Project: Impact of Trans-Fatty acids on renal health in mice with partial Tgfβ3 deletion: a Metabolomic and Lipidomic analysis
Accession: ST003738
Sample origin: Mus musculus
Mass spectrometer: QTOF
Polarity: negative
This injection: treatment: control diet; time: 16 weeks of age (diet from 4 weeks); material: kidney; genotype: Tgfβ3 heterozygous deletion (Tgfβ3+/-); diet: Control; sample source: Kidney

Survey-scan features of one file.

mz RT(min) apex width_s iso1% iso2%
176.979 3.66 9.4e2 18 - -
648.264 3.66 9.2e2 9 - -
638.399 3.68 1.7e3 26 42 -
488.183 3.68 1.0e3 9 - -
637.390 3.68 9.2e2 38 - -
281.248 3.70 9.3e2 26 - -
662.402 3.71 1.8e3 32 36 -
716.413 3.71 1.4e3 43 - -
352.859 3.73 1.3e3 24 - -
564.331 3.73 1.2e3 12 - -
256.933 3.76 1.0e3 14 - -
678.360 3.78 1.5e3 10 - -
739.368 3.78 1.4e3 14 56 -
511.304 3.78 1.3e3 25 - -
518.162 3.80 1.2e3 7 - -
473.163 3.80 1.1e3 7 - -
463.209 3.81 2.0e3 9 - -
504.182 3.81 1.5e3 7 - -
616.284 3.81 1.3e3 12 - -
725.385 3.81 9.7e2 13 - -
684.410 3.83 3.2e3 14 38 -
580.233 3.83 2.8e3 10 35 -
625.232 3.83 2.1e3 9 32 -
578.283 3.83 1.7e3 9 - -
395.220 3.83 1.6e3 9 - -
588.331 3.83 1.5e3 14 39 -
579.227 3.83 1.2e3 11 - -
461.214 3.83 1.1e3 5 - -
610.268 3.83 1.0e3 10 - -
570.280 3.85 1.4e3 9 - -
600.264 3.85 9.2e2 7 - -
611.257 3.85 9.1e2 11 - -
568.196 3.86 3.2e3 9 31 -
674.402 3.86 1.2e3 17 - -
481.154 3.86 1.0e3 12 - -
439.209 3.88 3.6e3 9 27 -
552.367 3.88 2.8e3 15 34 -
480.179 3.88 2.8e3 9 - -
371.221 3.88 2.6e3 8 22 -
734.438 3.88 2.5e3 7 48 27
437.212 3.88 2.1e3 8 43 -
465.205 3.88 1.9e3 10 - -
758.442 3.88 1.5e3 6 - -
427.174 3.88 1.5e3 9 - -
654.390 3.88 1.3e3 24 - -
914.538 3.88 1.2e3 122 63 -
443.259 3.88 1.2e3 8 - -
381.173 3.88 1.1e3 7 - -
401.229 3.88 1.1e3 6 - -
487.232 3.88 1.0e3 9 - -
411.213 3.88 9.8e2 5 - -
461.226 3.88 9.3e2 8 - -
439.134 3.88 9.1e2 8 - -
425.164 3.90 3.4e3 9 32 -
389.210 3.90 2.9e3 9 28 -
347.220 3.90 2.4e3 8 26 -
494.162 3.90 2.3e3 9 30 -
449.163 3.90 2.2e3 8 - -
409.191 3.90 2.1e3 9 - -
618.216 3.90 1.8e3 10 - -
466.167 3.90 1.7e3 8 - -
379.158 3.90 1.6e3 8 - -
387.213 3.90 1.5e3 8 - -
505.205 3.90 1.4e3 8 - -
433.190 3.90 1.4e3 12 - -
451.229 3.90 1.3e3 7 - -
415.135 3.90 1.3e3 10 - -
446.156 3.90 1.3e3 10 - -
642.216 3.90 1.1e3 10 - -
484.213 3.90 1.0e3 8 - -
728.404 3.90 9.9e2 10 - -
380.164 3.90 9.9e2 8 - -
460.132 3.90 9.7e2 8 - -
427.228 3.91 2.1e3 8 25 -
408.162 3.91 1.5e3 8 - -
479.206 3.91 1.3e3 9 - -
676.417 3.91 1.1e3 27 - -
441.208 3.93 3.1e3 10 47 -
442.165 3.93 1.1e3 10 - -
678.397 3.93 1.1e3 19 - -
218.985 3.96 8.9e2 8 - -
680.412 4.00 1.0e3 21 52 -
730.427 4.00 1.0e3 40 - -
636.351 4.03 3.2e3 18 35 -
713.285 4.05 1.2e3 19 61 -
710.391 4.06 9.1e2 22 - -
678.431 4.08 9.0e2 7 - -
636.384 4.10 1.6e3 10 41 -
622.341 4.11 1.7e3 25 - -
244.972 4.11 1.7e3 210 - -
640.349 4.11 1.4e3 22 39 -
503.067 4.11 1.3e3 208 - -
152.898 4.11 1.2e3 21 - -
413.003 4.11 1.1e3 26 - -
704.337 4.11 9.9e2 18 - -
256.012 4.11 9.6e2 25 - -
654.367 4.13 2.7e3 25 - -
596.011 4.13 1.2e3 162 - -
356.030 4.15 2.1e3 27 - -
692.414 4.15 1.3e3 19 - -
448.977 4.15 9.4e2 25 - -
762.453 4.15 9.2e2 47 - -
235.926 4.16 1.3e3 16 - -
129.976 4.16 1.1e3 27 - -
328.957 4.18 2.7e3 25 - -
606.342 4.18 1.1e3 12 - -
655.371 4.18 9.8e2 31 - -
159.982 4.18 8.9e2 67 - -
506.326 4.20 1.7e3 11 32 -
352.856 4.20 1.5e3 26 - -
146.957 4.20 1.3e3 20 - -
802.485 4.20 1.0e3 93 - -
225.918 4.20 8.9e2 87 - -
357.027 4.21 1.2e3 30 - -
331.027 4.21 1.2e3 25 - -
255.943 4.21 8.9e2 14 - -
521.993 4.23 1.6e3 27 - -
281.967 4.23 1.0e3 19 - -
330.954 4.25 1.1e3 22 - -
638.366 4.25 9.3e2 26 - -
523.989 4.25 9.0e2 19 - -
375.951 4.26 2.7e3 25 - -
301.932 4.26 1.2e3 23 - -
732.442 4.26 9.8e2 48 - -
256.934 4.26 9.2e2 24 - -
329.248 4.28 1.0e3 6 - -
800.471 4.28 9.4e2 62 - -
248.964 4.30 9.4e2 34 - -
606.377 4.31 3.0e3 12 39 -
447.976 4.31 2.7e3 26 - -
282.011 4.31 1.1e3 28 - -
694.425 4.31 1.0e3 25 - -
551.086 4.33 1.0e3 140 - -
409.272 4.35 2.2e3 21 - -
604.362 4.36 1.7e3 14 - -
890.536 4.36 1.0e3 90 - -
437.232 4.38 1.8e3 14 - -
426.104 4.38 1.4e3 11 - -
381.106 4.38 1.1e3 11 - -
691.438 4.38 9.8e2 8 - -
613.396 4.38 9.5e2 7 - -
656.395 4.40 3.4e3 8 47 -
460.213 4.40 3.2e3 9 27 -
442.167 4.40 3.2e3 9 39 33
455.206 4.40 3.2e3 9 26 -
377.229 4.40 2.9e3 8 - -
601.444 4.40 2.6e3 8 30 -
391.134 4.40 2.5e3 11 - -
418.166 4.40 2.3e3 10 - -
473.283 4.40 2.2e3 14 36 -
627.442 4.40 1.9e3 9 44 -
510.160 4.40 1.7e3 11 40 -
492.186 4.40 1.6e3 13 - -
500.168 4.40 1.4e3 9 - -
369.214 4.40 1.3e3 12 - -
313.184 4.40 1.3e3 10 - -
340.171 4.40 1.2e3 9 - -
520.198 4.40 1.2e3 11 - -
469.150 4.40 1.2e3 10 - -
515.147 4.40 1.1e3 8 - -
299.259 4.40 1.1e3 15 - -
563.091 4.40 1.0e3 12 - -
453.208 4.40 9.8e2 11 - -
393.133 4.40 9.8e2 11 - -
430.187 4.40 9.7e2 9 - -
347.144 4.40 9.7e2 10 - -
518.091 4.40 9.4e2 9 - -
140.900 4.40 9.3e2 169 - -
582.134 4.40 9.2e2 6 - -
708.410 4.40 9.1e2 21 60 85
422.153 4.41 3.7e3 9 22 36
355.159 4.41 3.4e3 10 - -
594.217 4.41 3.4e3 14 41 -
436.132 4.41 2.7e3 9 21 41
580.361 4.41 2.5e3 12 36 -
356.164 4.41 2.4e3 10 - -
441.191 4.41 2.2e3 10 - -
642.413 4.41 2.0e3 6 45 -
357.171 4.41 2.0e3 10 - -
467.190 4.41 1.8e3 9 - -
611.397 4.41 1.3e3 7 - -
453.179 4.41 1.3e3 12 - -
412.124 4.41 1.1e3 7 - -
438.270 4.41 1.1e3 42 - -
547.285 4.41 9.2e2 45 - -
363.213 4.43 2.8e3 9 - -
481.206 4.43 2.6e3 11 35 -
102.934 4.43 1.3e3 73 - -
450.183 4.43 1.1e3 13 - -
418.210 4.45 2.1e3 11 - -
463.231 4.45 1.3e3 19 - -
496.144 4.45 1.0e3 7 - -
546.281 4.46 2.6e3 45 - -
624.223 4.48 1.2e3 40 - -
526.306 4.50 2.2e3 43 - -
305.248 4.50 1.4e3 9 - -
594.378 4.53 2.9e3 12 35 -
664.349 4.55 1.2e3 27 - -
650.400 4.56 8.9e2 6 - -
152.995 4.58 1.4e3 53 - -
